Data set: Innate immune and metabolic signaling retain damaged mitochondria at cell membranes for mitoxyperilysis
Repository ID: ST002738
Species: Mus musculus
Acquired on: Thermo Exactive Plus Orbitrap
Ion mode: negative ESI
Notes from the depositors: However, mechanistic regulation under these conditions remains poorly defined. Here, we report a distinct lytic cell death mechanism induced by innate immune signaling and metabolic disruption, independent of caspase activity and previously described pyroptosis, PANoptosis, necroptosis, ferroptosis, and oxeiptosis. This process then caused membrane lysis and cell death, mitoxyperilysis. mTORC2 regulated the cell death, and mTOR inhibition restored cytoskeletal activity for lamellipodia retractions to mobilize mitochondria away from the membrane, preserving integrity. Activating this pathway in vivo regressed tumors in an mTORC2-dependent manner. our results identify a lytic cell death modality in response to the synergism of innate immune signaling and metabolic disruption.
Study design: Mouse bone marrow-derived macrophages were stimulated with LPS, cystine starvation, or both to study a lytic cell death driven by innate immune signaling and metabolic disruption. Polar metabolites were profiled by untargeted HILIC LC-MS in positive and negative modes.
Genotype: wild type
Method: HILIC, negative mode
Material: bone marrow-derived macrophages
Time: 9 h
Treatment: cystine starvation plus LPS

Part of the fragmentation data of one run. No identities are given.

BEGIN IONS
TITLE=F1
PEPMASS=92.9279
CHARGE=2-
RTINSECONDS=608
92.9279 100
93.0344 4
END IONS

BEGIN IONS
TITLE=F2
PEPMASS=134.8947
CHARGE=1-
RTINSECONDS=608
99.9258 2
134.8947 100
END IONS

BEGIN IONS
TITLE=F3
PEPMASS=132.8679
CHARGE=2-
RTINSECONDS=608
75.0084 2
132.8679 100
END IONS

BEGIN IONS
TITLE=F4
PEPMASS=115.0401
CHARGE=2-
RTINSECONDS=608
59.0133 3
69.0341 13
71.0134 26
71.0498 65
85.0294 2
97.0294 39
97.9313 2
98.9060 1
113.0245 2
115.0401 100
END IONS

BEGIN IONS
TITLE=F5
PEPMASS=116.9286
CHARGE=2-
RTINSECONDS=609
59.0133 9
71.0498 8
73.0291 22
99.0087 2
99.0450 1
99.9258 10
116.9286 100
END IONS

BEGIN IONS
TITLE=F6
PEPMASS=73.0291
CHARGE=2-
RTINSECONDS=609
51.7185 1
52.1561 1
53.9394 1
54.3164 1
55.0183 1
55.3993 1
56.5606 1
57.2157 1
58.8596 1
60.8345 1
64.6164 1
65.8047 1
65.9156 1
66.4080 1
73.0291 100
END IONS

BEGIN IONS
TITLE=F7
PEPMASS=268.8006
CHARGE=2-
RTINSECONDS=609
92.9279 100
94.9250 64
150.8867 7
152.8838 9
END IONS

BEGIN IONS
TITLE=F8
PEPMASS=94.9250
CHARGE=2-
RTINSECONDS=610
76.9697 1
79.9570 10
94.9250 100
END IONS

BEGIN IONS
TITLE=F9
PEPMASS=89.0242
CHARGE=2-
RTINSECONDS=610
50.7834 1
54.0342 1
66.7069 1
66.9581 1
71.0135 1
75.1189 1
79.5131 1
80.2685 1
84.0268 1
87.0087 1
89.0243 100
100.0938 1
END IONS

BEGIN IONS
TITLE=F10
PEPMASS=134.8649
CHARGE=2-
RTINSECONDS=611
99.9258 4
134.8655 100
END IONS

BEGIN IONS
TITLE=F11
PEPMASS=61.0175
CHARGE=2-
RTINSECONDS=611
61.0175 100
END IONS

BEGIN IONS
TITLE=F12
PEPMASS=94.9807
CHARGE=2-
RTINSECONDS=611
76.9697 3
79.9571 36
94.9808 100
END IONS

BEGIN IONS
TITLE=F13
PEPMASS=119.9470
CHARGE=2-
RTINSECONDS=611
61.9878 100
119.9472 5
END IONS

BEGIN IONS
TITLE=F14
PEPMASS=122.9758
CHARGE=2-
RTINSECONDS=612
64.9698 2
79.9571 62
94.9808 54
122.9758 100
END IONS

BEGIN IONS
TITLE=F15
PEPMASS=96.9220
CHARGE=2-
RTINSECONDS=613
69.0342 1
78.9587 2
81.9528 2
96.9221 100
END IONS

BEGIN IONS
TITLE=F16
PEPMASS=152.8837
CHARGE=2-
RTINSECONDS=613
92.9279 47
94.9250 100
94.9808 32
END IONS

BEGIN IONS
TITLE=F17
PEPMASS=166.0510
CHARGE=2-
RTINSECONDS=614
79.9570 9
106.9808 6
108.0455 38
124.0073 3
136.0404 12
138.0561 100
166.0510 76
END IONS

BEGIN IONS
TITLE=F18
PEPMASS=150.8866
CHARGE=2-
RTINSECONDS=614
92.9279 100
123.0646 6
END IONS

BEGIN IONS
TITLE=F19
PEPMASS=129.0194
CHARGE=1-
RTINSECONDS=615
85.0293 100
129.0194 10
END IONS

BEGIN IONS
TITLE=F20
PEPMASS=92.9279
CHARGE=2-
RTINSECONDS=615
92.9279 100
93.0345 4
END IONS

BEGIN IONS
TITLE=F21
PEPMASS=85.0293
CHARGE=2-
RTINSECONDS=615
70.8971 1
85.0293 100
87.6259 1
93.3768 1
END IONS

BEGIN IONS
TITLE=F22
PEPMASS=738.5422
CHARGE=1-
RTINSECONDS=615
78.9587 60
168.0432 100
169.0465 12
688.5506 27
END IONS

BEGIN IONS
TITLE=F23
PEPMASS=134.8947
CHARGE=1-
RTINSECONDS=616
99.9258 1
134.8947 100
END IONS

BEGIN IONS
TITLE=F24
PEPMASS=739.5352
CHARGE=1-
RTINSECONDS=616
78.9587 56
168.0432 100
169.0465 4
687.5474 19
689.5541 6
END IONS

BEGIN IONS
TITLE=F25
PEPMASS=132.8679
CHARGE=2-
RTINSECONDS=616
75.0084 3
132.8679 100
END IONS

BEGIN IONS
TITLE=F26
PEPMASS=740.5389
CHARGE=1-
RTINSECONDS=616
78.9587 62
168.0432 100
169.0465 13
170.0475 2
688.5508 25
690.5574 3
END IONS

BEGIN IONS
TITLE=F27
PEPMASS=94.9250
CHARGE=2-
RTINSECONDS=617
67.0296 1
76.9698 1
79.9571 12
94.9250 100
END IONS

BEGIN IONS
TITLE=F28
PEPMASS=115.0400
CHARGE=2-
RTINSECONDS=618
59.0132 2
69.0341 12
71.0134 23
71.0498 60
91.6329 17
97.0294 100
97.9312 3
115.0401 99
END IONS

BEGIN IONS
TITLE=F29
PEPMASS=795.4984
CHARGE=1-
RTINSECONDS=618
92.9279 100
94.9250 2
168.0433 2
END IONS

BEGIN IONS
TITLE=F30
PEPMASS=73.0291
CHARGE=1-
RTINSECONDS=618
51.9122 1
55.0183 4
73.0291 100
END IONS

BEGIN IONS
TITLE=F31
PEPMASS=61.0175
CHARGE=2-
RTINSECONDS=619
61.0176 100
END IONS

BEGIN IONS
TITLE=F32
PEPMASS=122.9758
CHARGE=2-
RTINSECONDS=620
64.9698 2
79.9570 57
94.9807 48
122.9758 100
END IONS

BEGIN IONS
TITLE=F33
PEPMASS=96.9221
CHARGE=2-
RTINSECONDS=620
59.3115 1
69.0341 1
78.9587 1
81.9528 1
83.2635 1
91.6336 1
96.9221 100
100.2034 1
END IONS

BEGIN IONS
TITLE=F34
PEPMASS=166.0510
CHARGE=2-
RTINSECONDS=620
79.9571 7
80.9650 3
106.9808 5
108.0455 39
124.0073 4
136.0404 15
138.0561 100
166.0510 78
END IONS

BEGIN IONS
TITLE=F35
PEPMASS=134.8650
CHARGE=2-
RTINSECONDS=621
99.9258 3
134.8655 100
END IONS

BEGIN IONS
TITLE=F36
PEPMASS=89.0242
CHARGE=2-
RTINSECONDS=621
56.0448 1
57.0741 1
58.9804 1
59.0133 2
63.1695 1
65.0163 1
71.0133 1
80.4230 1
81.2667 1
81.4439 1
89.0243 100
95.6024 1
END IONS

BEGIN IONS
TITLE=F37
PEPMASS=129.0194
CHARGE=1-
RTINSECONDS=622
85.0293 100
129.0194 10
END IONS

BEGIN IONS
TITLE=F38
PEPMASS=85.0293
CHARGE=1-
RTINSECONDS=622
69.9687 1
85.0293 100
END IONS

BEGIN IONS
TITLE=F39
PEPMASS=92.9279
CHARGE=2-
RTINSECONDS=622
92.9279 100
93.0346 4
END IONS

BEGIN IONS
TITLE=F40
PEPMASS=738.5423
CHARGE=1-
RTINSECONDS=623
78.9587 60
168.0432 100
169.0465 11
688.5507 27
END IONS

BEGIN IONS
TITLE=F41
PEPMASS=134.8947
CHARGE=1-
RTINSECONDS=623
99.9258 1
134.8947 100
END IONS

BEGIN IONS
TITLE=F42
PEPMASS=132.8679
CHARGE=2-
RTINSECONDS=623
75.0084 2
132.8679 100
END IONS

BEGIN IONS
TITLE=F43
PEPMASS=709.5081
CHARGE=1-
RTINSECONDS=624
78.9587 53
168.0432 100
659.5148 26
END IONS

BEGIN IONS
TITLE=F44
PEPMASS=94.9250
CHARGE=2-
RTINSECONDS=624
79.9571 8
94.9250 100
END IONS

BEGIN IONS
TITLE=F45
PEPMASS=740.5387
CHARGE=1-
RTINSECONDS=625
78.9587 61
168.0432 100
169.0465 13
170.0474 2
688.5507 22
690.5573 3
END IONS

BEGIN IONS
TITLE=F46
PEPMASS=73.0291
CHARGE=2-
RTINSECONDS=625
51.6218 1
55.0183 4
57.4383 1
58.6071 1
70.6213 1
71.3333 1
73.0291 100
77.6664 1
80.6149 1
81.9894 1
84.1131 1
85.1319 1
END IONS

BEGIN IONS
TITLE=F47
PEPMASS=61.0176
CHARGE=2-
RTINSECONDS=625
61.0175 100
END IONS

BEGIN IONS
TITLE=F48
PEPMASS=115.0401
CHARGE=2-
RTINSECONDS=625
50.6076 2
59.0132 2
59.2942 2
59.3269 2
60.8288 2
63.1361 2
63.8366 2
65.3283 2
66.2883 2
69.0341 14
71.0134 26
71.0498 83
82.4762 2
89.1714 2
89.9391 2
91.0092 2
93.5784 2
97.0295 82
97.9313 2
111.2601 2
115.0401 100
END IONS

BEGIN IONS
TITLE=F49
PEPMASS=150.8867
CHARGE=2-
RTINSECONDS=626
92.9279 100
123.0645 9
END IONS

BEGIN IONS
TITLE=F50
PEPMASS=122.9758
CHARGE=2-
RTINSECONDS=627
59.0133 1
64.9698 2
79.9571 57
94.9808 52
122.9758 100
END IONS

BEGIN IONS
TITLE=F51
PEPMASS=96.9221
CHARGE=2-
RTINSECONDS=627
78.9587 2
81.9530 2
91.6331 1
96.9221 100
END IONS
